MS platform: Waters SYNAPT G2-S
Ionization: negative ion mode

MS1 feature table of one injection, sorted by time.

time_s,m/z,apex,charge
669,844.749,1.4e2,-
673,542.827,7.2e2,-
673,736.758,5.4e2,-
673,810.758,2.7e2,-
673,831.746,2.3e2,-
673,172.941,2.3e2,-
673,349.909,1.4e2,-
673,837.688,1.3e2,-
677,321.209,3.8e2,-
677,758.816,2.8e2,-
677,815.775,2.5e2,-
677,768.710,2.4e2,-
677,237.036,1.7e2,-
677,596.884,1.6e2,-
681,317.951,6.6e2,-
681,516.821,3.4e2,-
681,185.006,2.8e2,-
681,296.872,2.5e2,-
681,492.813,1.9e2,-
681,569.829,1.8e2,-
681,376.947,1.8e2,-
685,678.801,7.2e2,-
685,680.799,4.5e2,-
685,265.874,4.3e2,-
685,142.929,3.2e2,-
685,402.906,3.1e2,-
685,773.792,3.0e2,-
685,836.692,3.0e2,-
685,167.975,2.7e2,-
685,840.703,1.9e2,-
685,763.767,1.8e2,-
688,220.954,4.6e2,-
688,183.012,3.4e2,-
688,100.925,2.7e2,-
688,136.863,1.8e2,-
693,178.051,1.2e3,-
693,698.770,1.9e2,-
696,846.727,4.6e2,-
696,820.720,4.4e2,-
696,265.948,2.7e2,-
